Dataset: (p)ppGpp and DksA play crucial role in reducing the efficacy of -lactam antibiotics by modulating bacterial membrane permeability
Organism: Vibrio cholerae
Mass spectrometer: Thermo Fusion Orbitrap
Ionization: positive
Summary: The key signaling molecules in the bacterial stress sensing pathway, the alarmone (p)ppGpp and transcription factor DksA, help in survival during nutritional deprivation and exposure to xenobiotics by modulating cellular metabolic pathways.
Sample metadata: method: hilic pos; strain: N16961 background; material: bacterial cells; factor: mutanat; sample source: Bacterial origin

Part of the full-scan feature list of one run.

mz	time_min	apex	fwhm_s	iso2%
838.4618	7.23	7.1e4	17	-
410.9570	7.23	6.8e4	21	-
186.9635	7.23	6.3e4	19	-
830.9526	7.23	6.2e4	12	-
931.9439	7.23	5.7e4	17	-
768.4394	7.23	5.3e4	10	-
104.9791	7.23	5.3e4	19	-
270.9775	7.23	5.1e4	23	-
328.9542	7.23	4.9e4	21	-
861.9213	7.23	4.6e4	9	-
731.9557	7.23	4.5e4	17	-
850.4418	7.23	4.3e4	12	-
502.9713	7.23	4.2e4	21	-
614.4661	7.23	4.0e4	10	-
953.9557	7.23	3.4e4	9	-
526.9467	7.26	6.2e4	17	-
584.9433	7.26	5.2e4	17	-
727.4377	7.26	5.1e4	7	-
924.9386	7.26	4.5e4	10	-
868.9610	7.26	4.4e4	19	-
676.9780	7.26	4.3e4	9	-
801.9314	7.26	3.7e4	7	-
162.9509	7.26	3.4e4	24	-
643.9878	7.26	3.3e4	12	-
799.9834	7.26	2.9e4	10	-
725.4892	7.29	7.6e4	16	-
807.4929	7.29	7.2e4	14	-
486.9768	7.29	6.4e4	16	-
982.9792	7.29	5.8e4	16	-
568.9795	7.29	5.8e4	16	-
105.0058	7.29	5.8e4	17	-
941.9763	7.29	5.6e4	16	-
696.4686	7.29	5.5e4	17	-
719.9744	7.29	5.2e4	14	-
737.4707	7.29	4.5e4	17	-
434.9841	7.29	4.2e4	19	-
351.0788	7.29	4.0e4	10	-
527.9781	7.29	3.8e4	17	-
573.4642	7.29	3.3e4	17	-
104.9295	7.29	3.2e4	14	-
541.9516	7.29	2.5e4	9	-
553.9746	7.29	2.5e4	9	-
298.2433	7.32	8.2e4	24	-
766.4913	7.32	8.2e4	14	-
187.0263	7.32	6.5e4	17	-
215.1254	7.32	6.0e4	37	-
268.7410	7.32	5.8e4	14	-
492.9601	7.32	5.7e4	19	-
920.4656	7.32	5.6e4	16	-
655.4670	7.32	5.4e4	12	-
871.9543	7.32	5.2e4	14	-
404.9731	7.32	4.9e4	19	-
717.9805	7.32	4.2e4	14	-
860.4752	7.32	4.1e4	12	-
322.9702	7.32	3.6e4	14	-
185.1149	7.32	3.6e4	23	-
901.4762	7.32	3.3e4	10	-
971.4992	7.32	3.1e4	12	-
638.4725	7.32	2.5e4	9	-
590.0029	7.35	6.9e4	14	-
836.5142	7.35	6.9e4	12	-
978.5069	7.35	6.3e4	10	-
879.4635	7.35	6.0e4	17	-
467.1023	7.35	5.9e4	23	-
848.4941	7.35	5.7e4	16	-
970.9972	7.35	5.6e4	12	-
801.9771	7.35	5.6e4	12	-
961.4671	7.35	5.4e4	14	-
819.4736	7.35	4.9e4	16	-
532.4628	7.35	4.6e4	17	-
990.4882	7.35	4.0e4	14	-
625.9878	7.35	3.6e4	12	-
840.9853	7.35	3.3e4	9	-
679.9720	7.35	3.3e4	10	-
186.9656	7.38	6.3e4	16	-
269.0474	7.38	6.0e4	9	-
598.9905	7.38	4.3e4	19	-
187.0231	7.38	3.8e4	16	-
918.5171	7.38	3.2e4	7	-
966.5262	7.41	7.9e4	9	-
672.5076	7.41	7.3e4	12	-
959.0175	7.41	7.0e4	10	-
631.5063	7.41	6.2e4	10	-
877.5155	7.41	6.0e4	9	-
949.4862	7.41	5.9e4	14	-
930.4974	7.41	3.9e4	10	-
556.5107	7.41	3.6e4	9	-
728.0020	7.44	8.2e4	5	-
810.0054	7.44	7.3e4	5	-
187.0273	7.44	6.9e4	7	-
255.1568	7.44	6.7e4	26	-
617.4798	7.44	6.7e4	7	-
692.4983	7.44	5.5e4	12	-
351.0836	7.44	5.2e4	14	-
104.9803	7.44	5.1e4	21	-
433.1161	7.44	4.3e4	10	-
740.4844	7.44	4.2e4	10	-
435.4091	7.44	3.6e4	16	-
430.6206	7.44	3.4e4	16	-
468.1020	7.44	2.3e4	9	-
